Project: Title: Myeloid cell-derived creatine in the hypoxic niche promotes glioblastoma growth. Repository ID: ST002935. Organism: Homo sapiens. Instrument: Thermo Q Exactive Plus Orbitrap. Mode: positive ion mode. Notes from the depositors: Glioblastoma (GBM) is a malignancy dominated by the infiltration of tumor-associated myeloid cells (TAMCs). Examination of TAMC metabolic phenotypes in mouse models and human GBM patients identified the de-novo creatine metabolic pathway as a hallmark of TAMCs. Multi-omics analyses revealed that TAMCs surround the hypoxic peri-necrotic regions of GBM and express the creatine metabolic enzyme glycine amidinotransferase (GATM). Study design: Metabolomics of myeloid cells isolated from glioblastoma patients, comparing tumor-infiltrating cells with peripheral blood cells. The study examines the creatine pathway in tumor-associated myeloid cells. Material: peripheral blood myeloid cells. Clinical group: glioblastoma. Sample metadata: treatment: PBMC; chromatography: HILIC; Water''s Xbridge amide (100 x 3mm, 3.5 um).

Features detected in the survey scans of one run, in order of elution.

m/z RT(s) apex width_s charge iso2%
176.139 488 5.0e6 14 1 -
200.176 488 5.2e5 8 - -
79.990 490 3.7e6 8 - -
282.170 490 7.7e5 12 1 -
84.064 492 5.2e5 38 - -
81.045 494 3.6e6 14 - -
105.110 494 1.2e6 8 1 -
153.090 494 4.5e5 18 1 38
182.081 498 5.4e5 10 - -
90.091 500 5.6e5 78 - -
146.165 502 6.1e6 50 - -
138.055 502 4.9e5 10 - -
83.060 504 8.1e6 10 - -
204.123 508 6.9e7 10 1 1
79.990 508 3.9e6 16 - -
64.016 508 2.5e6 18 - -
114.066 508 1.6e6 20 1 -
185.960 508 1.1e6 16 - -
201.934 508 7.9e5 16 - -
242.079 508 6.4e5 8 1 -
226.105 508 5.9e5 8 - -
83.060 510 1.1e7 16 - -
90.091 510 1.8e6 14 1 -
123.055 510 5.7e5 32 - -
126.022 512 7.3e7 10 1 4
167.048 512 8.1e6 8 1 5
245.234 512 8.0e6 24 1 1
143.048 512 5.7e6 12 1 4
251.037 512 4.2e6 8 1 8
163.978 512 3.6e6 8 1 6
148.004 512 2.2e6 12 - -
127.025 512 1.6e6 10 - -
376.051 512 1.1e6 8 - -
136.062 512 8.3e5 127 - -
414.008 512 6.0e5 8 - -
398.033 512 5.7e5 10 - -
127.021 512 5.3e5 10 - -
257.234 514 1.1e6 36 1 -
158.165 514 6.0e5 82 1 -
126.018 514 5.1e5 10 - -
239.106 516 1.1e7 8 1 4
277.062 516 1.6e6 8 - -
297.159 516 1.1e6 8 1 -
194.118 516 9.0e5 68 - -
261.088 516 5.9e5 8 - -
248.149 518 9.4e5 10 1 -
79.990 520 3.7e6 14 - -
116.071 522 4.2e6 18 1 1
90.055 522 1.9e6 20 - -
95.060 522 8.1e5 22 - -
83.060 524 9.6e6 30 1 -
81.045 524 3.4e6 10 - -
105.042 524 2.1e6 72 - -
64.016 524 2.1e6 14 - -
164.128 532 7.6e5 16 1 -
79.990 534 2.8e6 8 - -
90.055 540 1.7e6 16 - -
114.066 540 1.4e6 12 - -
434.312 540 1.1e6 16 1 4
95.060 540 7.2e5 16 - -
230.096 542 3.4e6 10 1 4
106.086 544 2.5e6 10 1 -
64.016 546 1.7e6 12 - -
146.165 556 3.5e6 14 - -
114.066 556 1.4e6 16 - -
64.016 564 1.8e6 16 - -
81.045 566 3.5e6 14 - -
114.066 566 1.4e6 10 - -
83.060 568 8.2e6 10 1 -
110.027 570 2.1e6 10 1 4
64.016 570 1.6e6 22 - -
90.055 574 2.2e6 44 - -
95.060 574 7.7e5 6 - -
79.990 576 8.9e6 6 - -
146.165 578 4.4e6 24 - -
132.077 578 2.9e6 10 1 2
81.988 580 2.8e6 8 - -
112.896 580 1.1e6 8 - -
137.943 580 8.0e5 6 - -
138.919 582 2.0e6 8 - -
95.060 582 8.3e5 25 - -
170.033 582 7.8e5 10 - -
83.060 584 1.0e7 27 1 -
200.068 584 8.2e6 10 1 6
162.112 584 1.4e6 12 1 -
325.073 584 7.1e5 8 - -
136.934 584 7.1e5 10 - -
298.045 586 1.6e6 10 1 14
96.928 586 1.1e6 17 - -
121.016 586 5.1e5 19 - -
136.944 586 4.8e5 21 - -
136.940 588 1.2e8 15 1 15
234.917 588 4.4e7 11 1 22
79.990 588 4.3e7 15 1 9
176.875 588 2.2e7 15 1 21
332.894 588 1.6e7 11 1 28
218.943 588 4.1e6 21 1 13
430.871 588 3.1e6 10 1 31
290.883 588 2.4e6 11 1 28
316.920 588 2.2e6 15 1 23
114.066 588 1.7e6 94 - -
334.873 588 1.7e6 11 1 30
112.896 588 1.5e6 10 - -
528.848 588 1.0e6 10 1 46
196.961 588 9.9e5 15 - -
414.897 588 7.3e5 11 - -
122.081 588 7.2e5 152 - -
140.936 588 6.0e5 15 - -
530.827 588 5.4e5 11 - -
120.066 588 4.8e5 17 - -
274.910 588 4.8e5 17 - -
195.977 588 4.6e5 11 - -
94.930 590 7.4e6 19 - -
138.919 590 2.0e6 9 - -
372.829 590 1.2e6 11 1 37
136.935 590 8.1e5 13 - -
274.852 590 7.8e5 15 - -
238.913 590 6.9e5 11 - -
123.055 590 6.9e5 37 1 -
336.852 590 5.5e5 15 - -
114.893 590 5.4e5 19 - -
432.850 590 5.1e5 11 - -
336.890 590 4.7e5 11 - -
79.990 594 3.2e7 6 - -
146.165 597 4.8e6 10 1 -
160.901 597 3.0e6 27 - -
257.233 597 6.5e5 17 - -
105.042 599 7.2e6 6 - -
104.992 599 2.6e6 9 - -
78.956 599 1.2e6 9 - -
122.945 599 6.1e5 9 - -
120.966 601 7.3e6 11 - -
144.927 601 4.6e6 8 - -
300.946 601 1.1e6 8 - -
123.055 601 6.5e5 27 - -
161.993 601 6.2e5 13 - -
122.964 601 5.6e5 11 - -
83.060 603 1.1e7 51 - -
202.969 603 1.0e7 13 1 6
90.055 603 2.1e6 29 - -
116.071 603 1.9e6 71 - -
242.962 603 1.3e6 9 - -
308.933 603 1.1e6 11 - -
286.952 603 4.7e5 15 - -
284.972 605 7.8e6 20 1 7
366.975 605 3.6e6 20 1 -
530.982 605 1.1e6 27 - -
80.948 605 7.7e5 64 - -
120.003 605 7.6e5 9 - -
284.009 605 4.4e5 9 - -
202.006 605 4.2e5 9 - -
344.984 605 4.1e5 30 - -
62.982 607 1.8e6 14 - -
104.992 609 1.3e8 9 - -
104.997 611 1.0e6 10 - -
104.987 611 6.7e5 14 - -
64.016 612 1.2e8 14 - -
146.019 614 8.0e7 14 - -
187.045 614 2.5e6 53 - -
95.060 614 9.7e5 32 - -
162.951 614 9.3e5 55 - -
105.046 614 5.6e5 18 - -
165.013 616 4.4e6 53 - -
500.992 616 7.8e5 26 - -
785.477 616 4.7e5 35 - -
878.958 616 4.4e5 9 - -
191.040 617 1.3e6 9 - -
147.076 617 8.2e5 11 - -
273.043 617 7.3e5 9 - -
186.966 617 4.8e5 45 - -
244.954 619 1.9e6 53 - -
62.982 619 1.8e6 24 - -
336.985 619 1.4e6 43 - -
355.046 619 4.7e5 11 - -
229.025 621 1.9e6 51 - -
206.040 621 1.4e6 53 - -
796.956 621 4.8e5 28 - -
691.995 621 4.8e5 19 - -
268.104 621 4.5e5 82 - -
105.046 623 6.4e5 21 - -
539.470 623 6.1e5 10 - -
90.977 623 5.7e5 47 - -
855.499 623 5.7e5 9 - -
269.048 623 5.3e5 16 - -
187.024 623 5.1e5 42 - -
271.002 624 4.2e6 47 - -
254.983 624 3.0e6 47 - -
187.004 624 2.4e6 47 - -
64.014 624 8.1e5 25 - -
609.992 624 5.4e5 16 - -
105.996 626 5.1e6 51 - -
268.993 626 4.7e6 42 - -
269.013 626 1.9e6 21 - -
518.966 626 1.3e6 55 - -
172.980 626 1.2e6 47 - -
326.957 626 1.2e6 47 - -
408.960 626 1.1e6 45 - -
490.963 626 9.1e5 14 - -
310.025 626 6.2e5 49 - -
433.035 626 6.0e5 14 - -
292.960 628 2.8e7 49 1 -
228.022 628 2.2e7 51 - -
435.008 628 2.8e6 42 - -
579.970 628 1.8e6 37 2 -
743.975 628 1.4e6 40 - -
134.019 628 6.0e5 39 - -
187.009 628 5.5e5 21 - -
516.987 630 8.4e6 43 - -
188.999 630 3.2e6 47 - -
268.983 630 2.5e6 43 - -
187.006 630 1.9e6 21 - -
680.990 630 1.3e6 40 - -
867.981 630 9.5e5 29 - -
268.975 630 4.9e5 16 - -
572.965 630 4.8e5 31 - -
147.016 630 4.4e5 26 - -
550.948 630 4.1e5 17 - -
731.995 631 2.1e6 42 - -
661.972 631 1.6e6 31 - -
540.948 631 1.2e6 35 - -
106.996 631 1.1e6 47 - -
703.475 631 7.5e5 28 - -
82.026 631 7.5e5 45 - -
714.953 631 6.8e5 23 - -
246.951 631 6.6e5 53 - -
582.994 631 6.4e5 42 - -
755.954 631 6.3e5 42 - -
644.931 631 5.8e5 9 - -
726.934 631 5.4e5 17 - -
456.966 633 5.2e6 47 1 -
144.985 633 7.5e5 53 - -
186.982 633 6.2e5 28 - -
267.216 633 5.0e5 31 - -
591.951 633 4.7e5 16 - -
105.042 635 1.0e8 35 - -
226.988 635 2.3e7 51 1 -
187.999 635 1.8e7 47 - -
621.974 635 1.5e6 26 - -
497.967 635 1.3e6 30 - -
704.952 635 1.1e6 39 - -
825.977 635 9.8e5 35 - -
814.499 635 8.1e5 21 - -
352.981 635 7.7e5 31 - -
271.981 635 6.2e5 28 - -
64.016 636 1.4e8 14 1 -
374.962 636 1.4e7 47 1 -
186.987 636 3.1e6 45 - -
598.989 636 3.0e6 45 - -
720.014 636 1.6e6 23 - -
350.979 636 1.2e6 43 - -
268.979 636 1.2e6 35 - -
186.984 636 1.2e6 47 - -
854.997 636 1.0e6 23 - -
390.994 636 7.6e5 45 - -
332.952 636 7.6e5 28 - -
540.972 636 5.5e5 33 - -
188.975 636 4.7e5 35 - -
138.013 636 4.4e5 42 - -
526.988 638 6.9e6 40 - -
104.989 638 1.3e6 15 - -
527.977 638 9.3e5 21 2 -
436.963 638 8.7e5 47 - -
600.969 638 8.6e5 24 - -
135.003 638 6.4e5 49 - -
632.950 638 5.8e5 33 - -
64.016 640 1.5e8 7 1 -
599.015 640 1.5e6 40 - -
418.989 640 1.1e6 45 - -
786.954 640 9.3e5 35 - -
597.512 640 6.4e5 19 - -
802.517 640 5.5e5 42 2 -
837.957 640 4.9e5 28 - -
486.488 640 4.8e5 11 - -
867.478 640 4.4e5 31 - -
436.012 640 4.2e5 28 - -
434.984 642 3.8e6 47 1 -
517.990 642 1.1e6 38 - -
392.028 642 9.6e5 29 - -
720.515 642 7.7e5 23 - -
330.073 642 7.2e5 12 - -
352.055 642 7.1e5 9 - -
556.008 642 7.1e5 29 - -
105.042 644 1.4e8 9 1 -
268.987 644 2.4e6 42 - -
378.012 644 1.8e6 9 - -
802.016 644 1.2e6 14 1 -
374.037 644 1.0e6 7 - -
350.984 644 7.3e5 19 - -
146.013 644 7.3e5 51 - -
269.048 644 5.0e5 11 - -
186.927 644 4.7e5 49 - -
186.995 645 3.9e8 49 - -
268.998 645 3.6e8 45 1 -
104.992 645 2.2e8 44 - -
351.001 645 1.7e8 43 1 2
146.019 645 1.0e8 39 1 -
515.008 645 7.1e7 40 1 3
597.010 645 4.2e7 40 1 -
679.012 645 2.4e7 40 1 5
843.017 645 9.9e6 38 1 -
620.971 645 9.0e6 40 - -
702.973 645 7.7e6 40 1 -
784.976 645 5.5e6 38 1 -
690.993 645 2.6e6 40 2 -
296.009 645 2.5e6 9 - -
192.024 645 2.5e6 9 - -
527.490 645 2.1e6 37 - -
568.491 645 1.9e6 45 - -
214.006 645 1.8e6 14 - -
64.018 645 1.7e6 12 - -
148.060 645 1.6e6 7 - -
66.334 645 1.5e6 40 - -
460.016 645 1.1e6 7 - -
67.248 645 9.8e5 45 - -
539.470 645 8.9e5 16 - -
106.039 645 8.5e5 45 - -
472.997 645 8.2e5 40 - -
761.516 645 8.1e5 28 - -
808.937 645 7.9e5 42 - -
542.019 645 7.6e5 9 - -
123.055 645 7.5e5 14 - -
66.333 645 7.4e5 40 - -
622.974 645 5.7e5 17 - -
129.957 645 5.1e5 44 - -
433.004 647 1.1e8 42 1 -
761.015 647 1.7e7 40 1 5
538.969 647 9.6e6 40 1 -
567.989 647 6.3e6 42 - -
608.991 647 3.8e6 38 2 -
866.979 647 3.3e6 43 - -
649.992 647 3.1e6 38 2 -
813.997 647 1.7e6 33 - -
638.011 647 1.5e6 29 - -
772.995 647 1.5e6 37 2 -
485.987 647 1.5e6 29 - -
884.018 647 1.2e6 12 - -
75.445 647 7.8e5 37 - -
65.013 647 7.4e5 19 - -
87.749 647 6.2e5 43 - -
294.964 647 5.3e5 39 - -
84.556 647 5.3e5 38 - -
108.250 647 5.0e5 11 - -
75.444 647 4.8e5 42 - -
84.555 647 4.2e5 40 - -
64.016 649 1.6e8 7 - -
621.472 649 7.4e5 22 - -
732.997 649 5.4e5 16 - -
596.985 649 5.0e5 14 - -
285.976 649 4.5e5 14 - -
625.984 649 4.4e5 24 - -
448.978 650 1.9e6 18 - -
269.014 650 1.9e6 7 - -
612.983 650 7.0e5 51 - -
148.023 650 6.6e5 9 - -
64.016 652 1.2e8 13 - -
270.978 652 7.4e6 51 - -
622.950 652 1.5e6 39 - -
104.989 652 1.0e6 9 - -
187.006 652 1.0e6 12 - -
458.945 652 6.2e5 46 - -
128.953 654 3.2e7 62 - -
106.971 654 3.2e6 55 - -
62.982 654 2.6e6 18 - -
250.949 654 2.3e6 11 - -
294.939 654 2.0e6 11 - -
376.942 654 1.5e6 27 - -
272.957 654 1.1e6 15 - -
242.962 654 5.8e5 18 - -
169.980 654 5.0e5 36 - -
104.997 654 4.5e5 14 - -
210.956 656 2.2e6 11 - -
147.998 656 1.9e6 19 - -
104.008 656 7.3e5 17 - -
393.286 656 6.3e5 163 - -
316.921 656 4.3e5 11 - -
296.918 658 6.1e5 16 - -
274.936 658 5.5e5 18 - -
308.091 658 5.0e5 91 - -
146.165 660 7.4e6 32 1 -
168.946 660 1.0e6 16 - -
129.139 660 7.0e5 20 1 -
234.918 660 5.3e5 16 - -
144.927 662 1.9e6 38 - -
78.956 666 4.2e5 48 - -
95.060 668 7.7e5 20 - -
90.055 670 1.6e6 100 - -
116.071 670 1.6e6 30 - -
114.066 670 1.5e6 12 - -
136.062 670 6.2e5 14 - -
64.016 672 2.1e7 24 - -
114.066 678 1.5e6 14 - -
83.060 679 8.5e6 16 - -
348.070 688 6.3e5 12 1 -
118.086 689 8.5e5 70 - -
83.060 700 8.3e6 18 - -
95.060 700 6.5e5 30 - -
245.234 702 7.7e6 36 1 1
146.165 702 5.3e6 16 - -
132.102 702 2.9e6 186 - -
181.028 702 1.4e6 36 1 -
